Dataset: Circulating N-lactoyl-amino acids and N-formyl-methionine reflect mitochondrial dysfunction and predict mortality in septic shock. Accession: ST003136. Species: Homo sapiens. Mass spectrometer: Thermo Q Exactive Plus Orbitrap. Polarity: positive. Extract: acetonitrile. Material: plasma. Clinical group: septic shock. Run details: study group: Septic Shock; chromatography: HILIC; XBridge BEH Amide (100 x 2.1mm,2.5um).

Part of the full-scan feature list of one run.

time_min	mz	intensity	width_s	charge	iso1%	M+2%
1.41	149.095	7.7e5	4	-	-	-
1.41	115.050	4.9e5	5	-	-	-
1.41	151.110	4.5e5	4	-	-	-
1.41	97.040	2.7e5	6	-	-	-
1.43	115.075	2.4e5	5	-	-	-
1.45	96.044	1.0e6	5	-	-	-
1.45	128.071	2.9e5	6	-	-	-
1.45	83.085	2.4e5	5	-	-	-
1.45	86.096	1.2e5	8	-	-	-
1.45	141.091	9.9e4	7	-	-	-
1.47	260.059	9.2e5	5	-	-	-
1.47	172.133	7.6e5	5	-	-	-
1.47	110.060	6.3e5	13	-	-	-
1.47	250.057	4.8e5	5	-	-	-
1.47	109.101	4.0e5	8	-	-	-
1.47	299.138	4.0e5	5	-	-	-
1.47	183.101	3.4e5	5	-	-	-
1.47	130.086	3.3e5	5	-	-	-
1.47	234.032	3.3e5	3	-	-	-
1.47	155.107	2.7e5	6	-	-	-
1.47	313.143	2.2e5	251	-	-	-
1.47	340.147	1.6e5	5	-	-	-
1.47	93.021	1.1e5	8	-	-	-
1.47	317.211	9.3e4	6	-	-	-
1.48	790.573	8.5e5	7	1	53	-
1.48	273.054	6.6e5	5	-	-	-
1.48	183.149	6.4e5	6	-	-	-
1.48	617.313	6.1e5	5	-	-	-
1.48	321.190	5.3e5	6	-	-	-
1.48	816.589	5.3e5	5	1	56	-
1.48	338.217	5.0e5	6	-	-	-
1.48	830.567	3.3e5	6	1	46	-
1.48	846.636	2.6e5	8	1	60	-
1.48	89.615	2.3e5	10	-	-	-
1.48	98.984	2.1e5	6	-	-	-
1.48	872.652	1.9e5	5	-	-	-
1.48	860.616	1.9e5	7	-	-	-
1.48	556.261	1.2e5	6	-	-	-
1.48	243.207	1.2e5	5	-	-	-
1.50	89.728	9.8e5	6	-	-	-
1.50	822.634	9.2e5	8	1	53	23
1.50	804.553	8.2e5	6	1	41	-
1.50	88.288	5.7e5	7	-	-	-
1.50	125.000	5.6e5	5	-	-	-
1.50	325.248	4.0e5	6	-	-	-
1.50	92.731	3.9e5	7	-	-	-
1.50	848.652	3.8e5	7	1	52	-
1.50	850.667	3.2e5	10	1	47	-
1.50	764.558	2.9e5	6	1	56	-
1.50	84.507	2.8e5	3	-	-	-
1.50	279.064	2.8e5	7	-	-	-
1.50	88.399	2.7e5	6	-	-	-
1.50	876.681	2.6e5	10	1	54	-
1.50	774.541	2.5e5	5	-	-	-
1.50	357.167	2.3e5	6	-	-	-
1.50	227.164	2.3e5	6	-	-	-
1.50	874.666	2.3e5	7	-	-	-
1.50	92.843	2.0e5	7	-	-	-
1.50	495.030	1.7e5	7	-	-	-
1.50	131.107	1.6e5	7	-	-	-
1.50	209.153	1.3e5	7	-	-	-
1.50	778.572	1.1e5	7	-	-	-
1.50	862.627	1.0e5	5	-	-	-
1.50	211.133	9.1e4	6	-	-	-
1.50	209.128	8.7e4	5	-	-	-
1.52	90.176	8.8e5	7	-	-	-
1.52	137.071	8.2e5	5	-	-	-
1.52	820.583	5.3e5	6	1	56	-
1.52	89.952	4.7e5	7	-	-	-
1.52	750.543	4.6e5	8	1	44	-
1.52	748.526	4.2e5	7	1	38	-
1.52	182.081	4.2e5	15	-	-	-
1.52	181.133	3.4e5	7	-	-	-
1.52	790.538	2.1e5	7	-	-	-
1.52	195.639	1.9e5	6	-	-	-
1.52	85.173	1.7e5	7	-	-	-
1.52	310.154	1.7e5	9	-	-	-
1.52	85.508	1.1e5	6	-	-	-
1.52	205.097	8.5e4	6	-	-	-
1.54	792.552	7.9e5	7	1	51	-
1.54	394.222	4.1e5	7	-	-	-
1.54	752.558	2.6e5	7	1	59	-
1.54	778.536	2.2e5	8	-	-	-
1.54	641.999	2.2e5	9	-	-	-
1.54	589.968	1.7e5	5	-	-	-
1.54	279.134	1.3e5	5	-	-	-
1.54	160.133	1.2e5	5	-	-	-
1.54	92.955	9.8e4	6	-	-	-
1.56	766.535	9.5e5	7	1	40	-
1.56	87.510	8.6e5	6	1	7	-
1.56	125.000	7.1e5	8	-	-	-
1.56	98.984	6.7e5	10	-	-	-
1.56	87.286	6.7e5	6	-	-	-
1.56	644.014	5.5e5	5	-	-	-
1.56	754.538	5.3e5	6	1	39	-
1.56	84.060	4.5e5	6	-	-	-
1.56	334.119	3.2e5	7	-	-	-
1.56	189.639	3.1e5	8	-	-	-
1.56	72.081	2.7e5	48	-	-	-
1.56	724.526	2.6e5	10	1	61	-
1.56	624.445	2.6e5	6	-	-	-
1.56	90.289	2.3e5	6	-	-	-
1.56	111.117	1.9e5	6	-	-	-
1.56	878.697	1.8e5	15	1	73	-
1.56	716.557	1.8e5	6	-	-	-
1.56	824.612	1.5e5	7	-	-	-
1.56	189.890	1.4e5	7	-	-	-
1.56	90.400	1.2e5	6	-	-	-
1.56	85.393	1.0e5	6	-	-	-
1.58	716.522	1.0e6	5	1	40	-
1.58	718.536	5.4e5	8	1	34	-
1.58	718.573	5.4e5	7	1	46	-
1.58	135.101	4.7e5	7	-	-	-
1.58	742.536	4.6e5	7	1	66	-
1.58	400.168	4.1e5	7	-	-	-
1.58	81.393	4.0e5	7	-	-	-
1.58	169.133	3.7e5	7	-	-	-
1.58	84.730	3.5e5	7	-	-	-
1.58	431.315	3.1e5	5	-	-	-
1.58	139.075	3.0e5	6	-	-	-
1.58	130.065	2.9e5	13	-	-	-
1.58	138.091	2.2e5	7	-	-	-
1.58	196.144	1.9e5	6	-	-	-
1.58	138.074	1.0e5	29	-	-	-
1.58	191.081	1.0e5	18	-	-	-
1.58	196.096	9.7e4	10	-	-	-
1.60	234.133	9.8e5	5	-	-	-
1.60	706.537	8.1e5	7	1	40	-
1.60	143.106	2.9e5	5	-	-	-
1.60	720.552	2.6e5	5	-	-	-
1.60	184.067	2.3e5	12	-	-	-
1.60	720.589	2.2e5	8	-	-	-
1.60	90.091	1.7e5	16	-	-	-
1.60	153.127	1.4e5	15	-	-	-
1.60	326.095	1.3e5	9	-	-	-
1.60	81.617	1.1e5	5	-	-	-
1.62	620.014	1.0e6	3	-	-	-
1.62	155.118	8.8e5	6	-	-	-
1.62	758.626	8.5e5	10	-	-	-
1.62	377.189	7.0e5	5	1	22	-
1.62	197.128	5.6e5	7	-	-	-
1.62	615.983	5.5e5	6	-	-	-
1.62	774.562	5.4e5	5	1	43	-
1.62	582.213	5.0e5	7	1	47	-
1.62	300.076	4.9e5	7	-	-	-
1.62	613.967	4.3e5	5	-	-	-
1.62	508.097	4.0e5	5	-	-	-
1.62	366.284	3.7e5	3	-	-	-
1.62	605.962	3.7e5	5	-	-	-
1.62	776.579	3.6e5	5	-	-	-
1.62	86.096	3.2e5	15	-	-	-
1.62	256.299	3.0e5	6	-	-	-
1.62	575.254	2.3e5	5	-	-	-
1.62	798.562	2.2e5	5	-	-	-
1.62	410.311	2.1e5	5	-	-	-
1.62	237.148	2.1e5	3	-	-	-
1.62	226.089	2.0e5	6	-	-	-
1.62	570.420	1.8e5	3	-	-	-
1.62	265.164	1.6e5	6	-	-	-
1.62	655.133	1.5e5	5	-	-	-
1.62	146.117	1.5e5	6	-	-	-
1.62	209.128	1.4e5	8	-	-	-
1.62	319.190	1.4e5	5	-	-	-
1.62	213.159	1.1e5	7	-	-	-
1.62	125.096	1.1e5	8	-	-	-
1.62	412.097	1.0e5	6	-	-	-
1.62	118.065	9.7e4	13	-	-	-
1.62	255.159	8.5e4	8	-	-	-
1.64	757.621	9.8e5	6	-	-	-
1.64	398.326	8.6e5	5	1	30	-
1.64	809.650	8.3e5	6	1	52	-
1.64	673.527	7.9e5	5	1	45	-
1.64	727.574	6.5e5	5	1	40	-
1.64	372.310	5.9e5	5	-	-	-
1.64	199.107	5.4e5	8	-	-	-
1.64	783.635	4.9e5	6	-	-	-
1.64	231.112	3.5e5	6	-	-	-
1.64	816.620	3.5e5	11	1	66	-
1.64	717.588	3.4e5	6	-	-	-
1.64	799.667	3.3e5	6	1	48	-
1.64	428.374	3.2e5	5	-	-	-
1.64	673.254	3.2e5	6	1	49	-
1.64	715.573	3.0e5	5	-	-	-
1.64	464.282	3.0e5	11	1	36	-
1.64	755.606	2.9e5	5	-	-	-
1.64	904.589	2.8e5	5	-	-	-
1.64	396.310	2.7e5	5	-	-	-
1.64	78.285	2.7e5	6	-	-	-
1.64	165.091	2.4e5	8	-	-	-
1.64	430.243	2.4e5	5	-	-	-
1.64	78.061	2.4e5	5	-	-	-
1.64	227.139	2.3e5	9	-	-	-
1.64	818.637	2.2e5	13	-	-	-
1.64	75.140	2.2e5	5	-	-	-
1.64	589.301	2.1e5	6	-	-	-
1.64	472.217	2.0e5	5	-	-	-
1.64	627.534	2.0e5	5	-	-	-
1.64	781.619	2.0e5	4	-	-	-
1.64	591.317	2.0e5	4	-	-	-
1.64	429.374	1.9e5	5	-	-	-
